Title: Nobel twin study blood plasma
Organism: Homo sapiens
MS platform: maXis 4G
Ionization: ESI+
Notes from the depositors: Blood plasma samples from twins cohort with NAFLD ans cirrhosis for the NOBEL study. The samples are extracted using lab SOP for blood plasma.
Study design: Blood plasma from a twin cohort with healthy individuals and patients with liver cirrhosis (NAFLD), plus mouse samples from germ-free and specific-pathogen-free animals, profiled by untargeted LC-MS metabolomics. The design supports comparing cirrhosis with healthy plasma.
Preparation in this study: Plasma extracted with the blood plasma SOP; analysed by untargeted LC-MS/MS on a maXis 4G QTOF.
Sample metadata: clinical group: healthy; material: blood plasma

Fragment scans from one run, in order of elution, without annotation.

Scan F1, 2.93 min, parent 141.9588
(131.9731, 138)
(128.9369, 135)
(125.9612, 135)
(123.0799, 419)
(117.0219, 215)
(113.9640, 999)
(111.0457, 135)
(109.9540, 173)
(101.0781, 135)
(100.9332, 146)
(99.0816, 131)
(97.9705, 565)
(88.9288, 161)
(84.9595, 127)
(81.0185, 131)

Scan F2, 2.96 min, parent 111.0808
(111.0805, 152)
(108.0130, 70)
(101.0107, 54)
(100.0156, 57)
(99.0141, 55)
(98.0182, 81)
(97.0093, 494)
(96.0098, 789)
(90.9464, 49)
(88.0240, 171)
(88.0024, 108)
(87.0038, 999)
(85.0253, 64)
(82.0221, 64)
(79.0175, 62)
(77.9992, 233)

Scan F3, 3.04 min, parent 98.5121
(97.0088, 172)
(96.0100, 999)
(95.0091, 192)
(88.0080, 107)
(87.0040, 947)
(86.0051, 189)
(85.0207, 44)
(77.9980, 175)

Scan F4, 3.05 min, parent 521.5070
(509.4943, 200)
(507.5004, 969)
(498.9867, 175)
(498.4871, 999)
(442.6759, 178)
(423.0463, 160)
(414.0080, 160)
(372.9747, 141)
(368.9778, 145)
(354.9200, 145)
(342.9802, 175)
(308.0726, 130)
(296.9990, 175)
(288.0763, 167)
(281.9319, 167)
(269.0609, 182)
(266.1341, 149)
(253.1508, 175)
(223.0663, 137)
(197.8925, 186)
(176.9860, 149)
(86.0971, 275)

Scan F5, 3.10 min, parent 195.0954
(195.0917, 724)
(179.0750, 218)
(178.0878, 201)
(175.0513, 264)
(170.9755, 138)
(167.0386, 172)
(157.0229, 121)
(155.0001, 247)
(154.9684, 167)
(153.0094, 138)
(139.0711, 235)
(138.0676, 586)
(137.0937, 184)
(137.0467, 190)
(135.0426, 999)
(135.0246, 207)
(134.9864, 138)
(134.9608, 413)
(115.0191, 247)
(108.0353, 287)
(107.0507, 155)
(84.9639, 213)

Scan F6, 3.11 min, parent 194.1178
(194.1194, 999)
(183.0133, 128)
(172.9942, 237)
(159.0007, 160)
(138.0652, 119)
(136.9261, 87)
(135.9875, 210)
(135.0431, 96)
(134.9971, 210)
(134.0691, 173)
(133.0816, 233)
(121.0225, 169)
(102.9846, 110)

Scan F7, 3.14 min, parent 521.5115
(516.5104, 114)
(509.9775, 118)
(507.4946, 999)
(507.4579, 299)
(503.9134, 114)
(498.9460, 104)
(498.4972, 545)
(489.6931, 121)
(454.9227, 131)
(436.9590, 111)
(395.8926, 124)
(395.4875, 124)
(375.4608, 114)
(330.8708, 128)
(310.7599, 128)
(248.9142, 118)
(245.1494, 104)
(225.0140, 101)
(203.1191, 114)
(168.9449, 124)
(155.0864, 135)
(89.0623, 138)

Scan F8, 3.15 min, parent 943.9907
(943.9919, 999)
(940.9638, 59)
(931.0150, 88)
(922.0219, 79)
(820.3388, 77)
(702.6688, 63)
(701.8906, 91)
(615.2880, 70)
(574.7849, 52)
(512.9148, 57)
(508.8878, 59)
(445.0626, 84)
(410.4667, 79)
(406.8333, 61)
(382.8410, 57)
(365.9902, 91)
(321.9751, 70)
(320.9073, 68)
(279.0009, 59)
(267.1652, 61)
(195.9963, 72)
(191.0804, 79)

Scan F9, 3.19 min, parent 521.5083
(507.9915, 205)
(507.4999, 999)
(498.4912, 585)
(460.4784, 200)
(451.9988, 166)
(451.4659, 224)
(450.8302, 257)
(440.3427, 185)
(437.0027, 162)
(427.2186, 162)
(409.1573, 209)
(395.4622, 166)
(395.4062, 162)
(379.7614, 171)
(372.9450, 171)
(319.1745, 157)
(314.9439, 157)
(300.8199, 233)
(226.9098, 185)
(209.1254, 247)
(163.0216, 176)
(105.0344, 233)

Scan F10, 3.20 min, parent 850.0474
(850.0496, 311)
(808.9957, 176)
(808.0049, 999)
(750.6836, 35)
(685.4425, 37)
(675.9836, 109)
(668.8254, 52)
(649.3061, 35)
(625.8050, 34)
(596.8649, 39)
(506.7866, 38)
(476.8140, 43)
(470.9308, 49)
(436.2486, 36)
(320.9170, 68)
(319.9302, 50)
(288.1835, 34)
(282.8999, 34)
(247.9319, 56)
(228.9146, 34)
(227.9296, 51)
(169.9484, 37)

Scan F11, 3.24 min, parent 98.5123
(97.0064, 65)
(96.0095, 281)
(95.0153, 122)
(90.9484, 68)
(88.0265, 119)
(87.9881, 84)
(87.0037, 999)
(86.0050, 133)
(79.0227, 126)

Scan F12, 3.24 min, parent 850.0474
(850.0502, 152)
(809.0077, 205)
(807.9979, 999)
(675.9796, 126)
(595.0175, 70)
(543.9693, 97)
(474.9636, 75)
(471.9555, 91)
(421.9986, 86)
(415.2719, 75)
(411.9330, 80)
(336.7522, 70)
(327.9806, 77)
(310.9795, 79)
(299.9194, 104)
(253.9151, 71)
(246.9243, 115)
(230.9270, 95)
(225.0859, 95)
(219.9556, 90)
(195.0765, 88)
(189.0865, 82)

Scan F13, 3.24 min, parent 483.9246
(480.3025, 169)
(420.9667, 113)
(419.0493, 175)
(401.8972, 110)
(395.2226, 192)
(386.1274, 200)
(380.1895, 110)
(357.1212, 147)
(313.9477, 110)
(309.6926, 124)
(309.1753, 130)
(248.1228, 110)
(245.1893, 229)
(233.0185, 113)
(218.8758, 166)
(207.0920, 116)
(195.0911, 133)
(173.1288, 260)
(166.0609, 144)
(159.0921, 409)
(132.0855, 183)
(86.0972, 999)

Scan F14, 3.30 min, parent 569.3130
(569.3080, 999)
(547.4930, 112)
(546.8344, 115)
(523.9625, 131)
(510.2726, 144)
(508.9888, 112)
(508.0009, 128)
(477.4926, 112)
(456.2478, 221)
(431.4887, 118)
(426.9468, 109)
(401.2147, 122)
(390.1461, 138)
(371.8033, 183)
(342.9821, 131)
(334.1426, 122)
(262.0368, 109)
(260.8337, 115)
(211.1671, 109)
(197.1271, 141)
(148.9012, 115)
(132.1012, 122)

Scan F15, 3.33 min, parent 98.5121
(97.0106, 135)
(96.0105, 353)
(92.9460, 44)
(87.0038, 999)
(86.0180, 102)
(85.0237, 112)
(82.9979, 107)

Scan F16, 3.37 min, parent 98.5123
(96.0103, 640)
(88.0222, 36)
(88.0048, 130)
(87.0036, 999)
(86.0077, 91)
(80.9969, 116)

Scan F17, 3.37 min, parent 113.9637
(113.9628, 999)
(104.1389, 112)
(103.9989, 140)
(90.9801, 68)
(90.9515, 160)
(82.9993, 156)
(79.0287, 128)

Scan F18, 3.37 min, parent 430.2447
(401.0705, 337)
(399.9766, 233)
(391.1218, 240)
(375.9055, 246)
(348.9426, 363)
(332.2192, 266)
(327.0929, 357)
(285.0224, 299)
(272.9644, 396)
(271.0637, 921)
(255.1617, 227)
(252.0014, 273)
(247.0960, 337)
(225.0853, 227)
(224.8859, 260)
(217.1315, 253)
(216.1246, 999)
(202.9113, 233)
(195.1185, 220)
(161.0753, 246)
(159.0661, 578)
(123.1171, 447)

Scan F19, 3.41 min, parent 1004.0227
(944.9984, 338)
(944.0657, 111)
(943.9892, 999)
(943.8117, 79)
(904.7839, 111)
(883.4708, 77)
(838.5101, 90)
(801.0319, 79)
(793.8829, 96)
(791.1965, 106)
(755.7704, 69)
(599.8481, 71)
(539.9213, 73)
(538.9976, 94)
(524.9709, 79)
(485.8049, 69)
(467.8167, 83)
(418.7267, 75)
(387.8969, 88)
(318.9920, 73)
(237.7827, 75)
(211.0558, 77)

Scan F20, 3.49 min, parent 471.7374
(429.8513, 87)
(418.9950, 79)
(413.3342, 87)
(397.1832, 150)
(379.0177, 87)
(360.8838, 87)
(335.6629, 91)
(329.0313, 81)
(325.1481, 87)
(324.1597, 114)
(306.1212, 122)
(300.8624, 81)
(261.0178, 110)
(254.9085, 75)
(212.9981, 81)
(183.0204, 91)
(173.1286, 81)
(169.0810, 95)
(159.0918, 114)
(132.1013, 404)
(110.0713, 140)
(86.0966, 999)

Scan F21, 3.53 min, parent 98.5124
(96.1003, 47)
(96.0093, 999)
(95.0091, 109)
(94.0267, 116)
(87.0041, 809)
(77.9999, 104)

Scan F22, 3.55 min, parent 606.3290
(606.3263, 999)
(570.8495, 158)
(531.7949, 313)
(495.9989, 154)
(486.9123, 158)
(484.2392, 231)
(464.9074, 175)
(446.7723, 158)
(417.4124, 187)
(407.2452, 244)
(380.2617, 154)
(321.2104, 146)
(319.6884, 219)
(311.0146, 162)
(310.8799, 142)
(283.1605, 142)
(266.0904, 150)
(260.9882, 162)
(231.0227, 162)
(188.0346, 150)
(173.1282, 171)
(86.0949, 175)

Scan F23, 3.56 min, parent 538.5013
(531.0262, 137)
(510.0007, 245)
(508.4899, 131)
(507.4980, 999)
(507.1618, 137)
(506.5847, 124)
(498.9970, 114)
(498.4918, 446)
(489.9977, 111)
(456.8467, 127)
(454.6799, 104)
(424.4898, 161)
(383.2070, 151)
(379.1298, 107)
(370.9908, 111)
(346.1079, 114)
(277.0007, 134)
(212.0913, 168)
(199.0643, 114)
(175.9872, 121)
(119.0533, 124)
(80.9476, 117)

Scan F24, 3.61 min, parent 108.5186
(105.0383, 141)
(99.0134, 155)
(98.0144, 212)
(96.1232, 124)
(96.0091, 999)
(87.0029, 349)
(79.0206, 217)

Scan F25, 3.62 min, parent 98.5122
(96.0096, 725)
(88.9989, 44)
(88.0215, 161)
(87.0035, 999)
(79.0159, 140)
(77.9977, 106)
(76.0147, 198)

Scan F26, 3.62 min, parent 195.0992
(195.0984, 602)
(170.9700, 241)
(161.9936, 220)
(152.0818, 163)
(143.9259, 248)
(137.0998, 262)
(135.1178, 283)
(135.0431, 999)
(135.0079, 220)
(127.9385, 283)
(122.0328, 347)
(121.0694, 163)
(111.9343, 255)
(111.0789, 241)
(109.0522, 198)
(109.0195, 191)
(83.0218, 262)

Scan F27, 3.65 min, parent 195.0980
(173.0116, 455)
(155.0547, 277)
(151.9685, 297)
(146.9413, 405)
(138.0985, 228)
(137.0788, 297)
(137.0049, 228)
(136.9275, 366)
(135.9454, 356)
(135.0448, 999)
(133.9761, 287)
(132.0450, 376)
(121.0416, 109)
(110.0472, 139)
(107.0504, 297)
(98.9847, 267)
(93.0683, 356)

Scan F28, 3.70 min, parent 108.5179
(99.0016, 287)
(98.0300, 329)
(96.0331, 215)
(96.0090, 628)
(87.0052, 999)
(86.0067, 425)
(76.9997, 263)

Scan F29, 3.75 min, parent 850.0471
(847.2403, 56)
(809.0128, 296)
(807.9963, 999)
(746.8635, 83)
(684.8381, 77)
(655.9734, 88)
(536.8654, 55)
(503.8059, 64)
(439.4090, 83)
(425.1569, 78)
(386.7326, 53)
(349.9805, 72)
(347.9362, 75)
(339.9392, 58)
(299.9211, 55)
(248.9162, 180)
(247.9431, 70)
(246.9299, 63)
(212.9099, 67)
(185.9475, 56)
(175.9858, 55)
(80.9475, 56)

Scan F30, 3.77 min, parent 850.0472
(810.0120, 65)
(808.9990, 132)
(808.0008, 999)
(807.8238, 58)
(675.9870, 55)
(655.9991, 74)
(583.9673, 65)
(574.8005, 57)
(507.8567, 49)
(456.1988, 46)
(331.2119, 45)
(328.2048, 53)
(300.9373, 49)
(299.9231, 113)
(250.9122, 53)
(248.9119, 114)
(245.9335, 62)
(230.9218, 52)
(228.9110, 46)
(227.9343, 52)
(210.9774, 62)
(210.9171, 51)

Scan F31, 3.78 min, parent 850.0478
(850.0541, 135)
(809.0046, 233)
(808.0016, 999)
(807.9285, 104)
(658.8085, 53)
(646.5042, 45)
(617.6792, 54)
(541.9824, 52)
(529.1782, 45)
(411.9649, 45)
(342.8915, 59)
(328.9699, 54)
(326.8981, 45)
(260.1046, 49)
(257.1417, 46)
(248.9168, 46)
(237.9670, 63)
(227.9391, 48)
(180.0686, 58)
(175.9867, 49)
(153.0003, 50)
(143.0547, 79)

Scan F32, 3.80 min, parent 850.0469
(850.0435, 279)
(809.0062, 230)
(808.0049, 999)
(807.9121, 48)
(723.8918, 46)
(631.5783, 44)
(578.3364, 45)
(570.2336, 48)
(543.9811, 46)
(542.9148, 47)
(512.3335, 47)
(457.4027, 59)
(451.9644, 118)
(432.9431, 62)
(391.9298, 44)
(299.9198, 42)
(296.9761, 42)
(254.9657, 41)
(251.2068, 41)
(245.9354, 61)
(227.9253, 47)
(209.0770, 42)

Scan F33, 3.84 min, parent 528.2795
(526.5093, 117)
(519.2685, 191)
(507.4943, 145)
(498.4885, 285)
(453.7308, 91)
(444.7948, 93)
(437.2275, 163)
(422.9061, 93)
(406.1860, 245)
(377.0079, 149)
(336.3363, 93)
(334.0146, 89)
(277.7885, 98)
(257.0462, 119)
(251.1436, 215)
(245.1833, 112)
(216.1007, 98)
(174.1222, 103)
(166.0620, 189)
(132.1022, 273)
(111.0806, 89)
(86.0978, 999)

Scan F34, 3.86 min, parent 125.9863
(108.0480, 195)
(105.0366, 127)
(101.9903, 138)
(84.9597, 999)
(83.0853, 168)

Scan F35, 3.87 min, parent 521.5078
(519.1054, 236)
(516.4955, 200)
(510.5057, 145)
(507.5097, 863)
(500.9836, 182)
(499.0051, 232)
(498.4921, 477)
(451.4909, 168)
(449.4213, 182)
(442.4926, 272)
(426.7662, 154)
(417.1714, 204)
(416.9525, 173)
(302.8740, 168)
(301.9658, 164)
(299.8667, 150)
(272.0693, 322)
(271.0600, 999)
(225.8992, 154)
(206.9968, 213)
(204.9805, 177)
(151.1008, 164)

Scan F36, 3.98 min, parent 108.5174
(96.0087, 999)
(90.9011, 55)
(88.0050, 96)
(87.0036, 654)
(85.0222, 102)
(81.0719, 128)
(77.9985, 122)
(77.0064, 107)

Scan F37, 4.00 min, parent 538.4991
(522.6516, 113)
(508.5014, 127)
(507.9939, 348)
(507.4974, 999)
(498.9987, 122)
(498.4920, 739)
(489.5417, 106)
(489.4843, 194)
(476.9814, 93)
(474.9588, 108)
(472.2324, 84)
(459.9731, 113)
(402.9613, 88)
(395.4782, 93)
(375.0746, 88)
(350.9332, 111)
(309.8425, 88)
(300.9717, 118)
(250.9989, 113)
(248.8600, 86)
(247.9308, 97)
(208.1217, 81)

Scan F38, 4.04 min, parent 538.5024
(516.4980, 136)
(509.9966, 121)
(508.0099, 132)
(507.5013, 485)
(498.7465, 121)
(498.4908, 999)
(465.5066, 125)
(465.3147, 175)
(458.9363, 132)
(449.8203, 146)
(411.8846, 189)
(405.7251, 207)
(395.4792, 121)
(388.2151, 171)
(374.8846, 121)
(332.8542, 132)
(328.8740, 121)
(283.9718, 121)
(229.0719, 143)
(218.9345, 121)
(189.1602, 128)
(95.0119, 153)

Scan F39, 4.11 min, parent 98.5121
(96.0092, 999)
(87.0040, 780)
(77.9941, 308)

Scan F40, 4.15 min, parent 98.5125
(96.0085, 338)
(90.9488, 53)
(88.0249, 110)
(87.0040, 999)
(85.0243, 118)
(80.9941, 61)
(78.0004, 63)
(76.0181, 90)

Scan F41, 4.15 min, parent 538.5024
(531.6793, 110)
(527.9132, 117)
(517.0030, 130)
(513.9849, 126)
(509.9966, 123)
(507.9943, 165)
(507.4968, 999)
(498.4886, 302)
(456.9330, 143)
(442.4874, 136)
(403.9578, 117)
(399.9158, 107)
(388.9441, 143)
(345.2064, 130)
(339.1510, 110)
(313.1996, 107)
(262.1135, 104)
(249.1425, 104)
(229.9214, 114)
(184.9533, 123)
(155.9836, 114)
(86.0997, 114)

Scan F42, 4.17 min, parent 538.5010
(507.9997, 152)
(507.5085, 223)
(498.4920, 999)
(456.9391, 178)
(433.9527, 141)
(406.8741, 123)
(390.9475, 123)
(377.8870, 130)
(362.9015, 123)
(342.1089, 134)
(330.9632, 156)
(309.0446, 130)
(290.0193, 130)
(274.0045, 130)
(258.0722, 160)
(248.9149, 126)
(229.9277, 230)
(226.9509, 193)
(152.9339, 145)
(149.0453, 141)
(99.9885, 137)
(98.9747, 163)

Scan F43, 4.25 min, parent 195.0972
(184.0753, 124)
(184.0150, 292)
(178.9091, 140)
(178.1311, 146)
(172.9779, 205)
(171.0689, 211)
(170.9961, 200)
(154.9985, 130)
(154.9372, 248)
(152.9717, 162)
(147.0310, 81)
(142.0093, 200)
(138.0691, 265)
(135.0810, 248)
(135.0431, 999)
(125.9641, 146)
(124.9531, 70)
(123.0671, 200)
(119.0884, 216)
(110.0672, 200)

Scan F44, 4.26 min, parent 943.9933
(943.9912, 999)
(910.5978, 66)
(803.7497, 81)
(788.9117, 60)
(749.4001, 62)
(748.1568, 64)
(725.2053, 110)
(676.4207, 66)
(588.8696, 62)
(569.8287, 72)
(545.0714, 60)
(508.9274, 95)
(452.9886, 66)
(445.3324, 85)
(430.8798, 83)
(387.2630, 72)
(386.0413, 75)
(380.8810, 64)
(347.9876, 66)
(318.9598, 62)
(261.0544, 60)
(129.1025, 66)

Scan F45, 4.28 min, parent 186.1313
(179.9767, 113)
(177.9811, 155)
(165.0035, 130)
(163.1149, 999)
(163.0006, 151)
(159.9713, 357)
(146.0404, 109)
(145.0503, 139)
(143.9974, 206)
(143.9653, 130)
(134.9676, 139)
(134.9317, 118)
(131.1146, 151)
(131.0708, 164)
(127.0878, 147)
(120.9824, 118)
(118.9415, 147)
(112.9560, 218)
(102.9694, 155)
(98.9834, 139)
(89.0437, 151)
(84.9576, 613)

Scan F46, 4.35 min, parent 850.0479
(850.0397, 127)
(820.6846, 39)
(809.0130, 194)
(807.9987, 999)
(675.9990, 57)
(601.3355, 50)
(584.0010, 41)
(557.4117, 39)
(512.8719, 45)
(420.1142, 46)
(377.9283, 49)
(359.9514, 38)
(334.8681, 49)
(317.9418, 59)
(299.9272, 71)
(247.9302, 37)
(245.9345, 99)
(227.9237, 50)
(210.1168, 47)
(173.9935, 64)
(164.9494, 38)
(153.0229, 41)

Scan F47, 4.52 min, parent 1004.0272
(983.4260, 63)
(945.9940, 76)
(945.6373, 54)
(944.9967, 251)
(943.9952, 999)
(943.8733, 85)
(849.8959, 69)
(799.3925, 63)
(740.8041, 58)
(693.7262, 58)
(666.2734, 60)
(625.3343, 54)
(602.9051, 54)
(473.0208, 60)
(468.2595, 56)
(431.0248, 62)
(390.7773, 60)
(339.8980, 90)
(339.1723, 67)
(320.9214, 52)
(282.7755, 54)
(80.9478, 127)

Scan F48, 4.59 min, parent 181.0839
(181.0831, 999)
(177.9566, 121)
(162.0945, 102)
(159.9715, 293)
(159.9521, 77)
(157.9733, 121)
(156.1332, 80)
(148.0641, 106)
(131.0049, 143)
(123.0423, 315)
(122.9103, 172)
(114.9527, 201)
(113.9600, 73)
(112.9615, 55)
(100.9421, 110)

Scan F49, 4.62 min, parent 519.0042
(507.4938, 999)
(500.4872, 148)
(498.4941, 476)
(472.8499, 154)
(457.1579, 120)
(451.4911, 215)
(431.2036, 120)
(415.0070, 117)
(381.8517, 114)
(376.9738, 114)
(356.7787, 111)
(330.1547, 141)
(316.9405, 129)
(303.7776, 129)
(302.9624, 114)
(301.1134, 175)
(292.0533, 114)
(270.9571, 117)
(250.8976, 135)
(209.0523, 120)
(200.0961, 160)
(126.0225, 135)

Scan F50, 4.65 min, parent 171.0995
(171.1006, 999)
(165.0065, 111)
(155.1122, 118)
(154.9583, 101)
(153.0950, 242)
(150.0152, 178)
(149.9430, 151)
(148.0652, 246)
(146.9992, 172)
(144.9930, 91)
(139.0754, 161)
(136.9825, 135)
(131.9304, 77)
(128.9851, 192)
(128.9474, 87)
(125.0924, 91)
(119.0010, 108)
(106.0209, 138)
(97.0626, 128)
(93.0663, 165)
(90.9035, 77)
(84.9591, 135)

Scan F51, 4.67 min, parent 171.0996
(171.1014, 999)
(165.0087, 114)
(157.0697, 148)
(150.0161, 295)
(149.9419, 121)
(148.0219, 91)
(146.9960, 144)
(146.9469, 148)
(140.0279, 129)
(131.9291, 114)
(130.0123, 125)
(128.9495, 125)
(128.0208, 182)
(121.0484, 159)
(115.9652, 91)
(115.0802, 114)
(113.0940, 132)
(113.0590, 140)
(84.9577, 235)

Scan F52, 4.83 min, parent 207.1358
(207.1365, 999)
(196.0975, 145)
(194.0141, 93)
(183.0479, 125)
(182.9671, 148)
(182.1259, 71)
(181.9862, 58)
(171.9048, 106)
(170.0180, 106)
(167.9985, 71)
(163.1111, 45)
(149.0127, 109)
(144.9783, 122)
(140.1079, 74)
(131.0020, 145)
(125.9852, 109)
(108.9876, 103)
(106.9908, 135)
(87.0452, 106)
(84.9640, 132)
(84.0342, 39)

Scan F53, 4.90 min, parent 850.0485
(850.0403, 106)
(810.0057, 62)
(809.0121, 146)
(808.0059, 999)
(790.9247, 47)
(716.9830, 42)
(676.9955, 77)
(675.9649, 80)
(642.9943, 52)
(613.7538, 45)
(543.9659, 53)
(462.0020, 54)
(450.9694, 42)
(372.1931, 41)
(298.8531, 42)
(283.1425, 46)
(250.9145, 52)
(247.9999, 54)
(245.9345, 84)
(221.8741, 56)
(212.9191, 41)
(143.0505, 43)

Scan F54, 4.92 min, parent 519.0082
(507.4957, 999)
(499.2361, 119)
(499.0241, 144)
(498.5101, 256)
(458.0330, 128)
(422.0120, 150)
(396.4080, 165)
(378.0267, 125)
(376.1180, 122)
(342.9077, 131)
(337.9692, 106)
(320.9473, 169)
(309.0008, 103)
(302.8202, 106)
(295.9287, 122)
(279.1115, 115)
(242.9721, 169)
(228.1510, 119)
(214.9072, 122)
(209.1317, 159)
(187.0693, 109)
(83.0236, 147)

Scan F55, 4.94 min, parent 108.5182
(96.0104, 910)
(90.9482, 47)
(89.9397, 127)
(88.0033, 186)
(87.0036, 999)

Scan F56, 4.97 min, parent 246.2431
(246.2448, 999)
(230.9659, 40)
(228.2263, 93)
(222.9824, 50)
(184.2046, 55)
(174.9921, 57)
(169.0875, 55)
(165.1171, 81)
(155.0011, 45)
(144.9861, 65)
(142.1011, 40)
(137.0609, 52)
(130.9796, 45)
(115.0383, 38)
(106.0842, 103)
(95.9149, 60)
(88.0751, 55)

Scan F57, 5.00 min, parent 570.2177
(570.2190, 999)
(554.2457, 181)
(553.1871, 152)
(552.2026, 362)
(530.6525, 138)
(527.9915, 148)
(517.1986, 445)
(516.1901, 843)
(504.0646, 159)
(488.1512, 138)
(479.0142, 156)
(474.1378, 170)
(466.8939, 156)
(425.8443, 130)
(377.1999, 152)
(339.8284, 141)
(338.2579, 141)
(277.9897, 141)
(251.1813, 141)
(173.1338, 138)
(151.0092, 141)
(131.0836, 174)

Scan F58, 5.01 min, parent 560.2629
(558.2526, 575)
(557.2352, 671)
(537.0027, 547)
(530.8731, 493)
(530.0891, 711)
(524.2454, 465)
(519.4966, 999)
(516.1898, 629)
(504.2274, 547)
(498.4889, 438)
(493.2435, 411)
(454.9304, 438)
(387.1308, 602)
(321.9207, 657)
(309.0532, 616)
(301.0196, 411)
(248.0260, 424)
(244.9400, 479)
(177.0310, 465)
(169.0478, 438)
(157.0223, 629)
(80.9453, 808)

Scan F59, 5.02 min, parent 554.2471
(554.2461, 999)
(540.2930, 54)
(536.9941, 83)
(536.3042, 54)
(536.2481, 143)
(527.9992, 54)
(519.2302, 115)
(500.2165, 63)
(499.2121, 77)
(484.2486, 61)
(481.9892, 68)
(472.0084, 75)
(459.2908, 54)
(449.3823, 63)
(436.8962, 55)
(376.9508, 55)
(318.8475, 55)
(302.9659, 66)
(260.9145, 55)
(230.9531, 58)
(83.0215, 52)
(80.9489, 63)

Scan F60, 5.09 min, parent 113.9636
(113.9623, 999)
(102.9759, 164)
(100.0061, 213)
(99.0106, 188)
(96.0462, 115)
(90.9989, 135)
(90.9498, 135)
(89.0008, 115)
(88.0228, 143)

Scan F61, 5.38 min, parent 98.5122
(96.0110, 999)
(88.0269, 128)
(87.0051, 540)
(86.0066, 208)

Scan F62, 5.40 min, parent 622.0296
(622.0309, 999)
(558.0274, 27)
(549.3923, 20)
(540.0093, 100)
(477.9920, 32)
(439.9113, 14)
(393.9655, 35)
(373.9706, 24)
(354.9392, 17)
(331.9523, 39)
(309.9539, 17)
(292.9171, 21)
(287.9435, 17)
(274.9323, 16)
(268.9226, 17)
(267.9381, 25)
(248.9147, 20)
(245.9381, 19)
(228.9756, 31)
(227.9234, 19)
(218.9720, 16)
(186.9663, 20)

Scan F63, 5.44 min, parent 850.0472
(850.0485, 180)
(826.8037, 71)
(826.0417, 99)
(809.0269, 71)
(808.9850, 81)
(808.0026, 999)
(807.8031, 59)
(784.5220, 71)
(768.0852, 105)
(759.6462, 64)
(675.9792, 95)
(609.8773, 59)
(513.3013, 59)
(451.9496, 59)
(314.1551, 57)
(230.9279, 57)
(204.0976, 81)
(187.0885, 56)
(155.0001, 73)
(141.0963, 58)
(120.0791, 95)
(110.0702, 57)
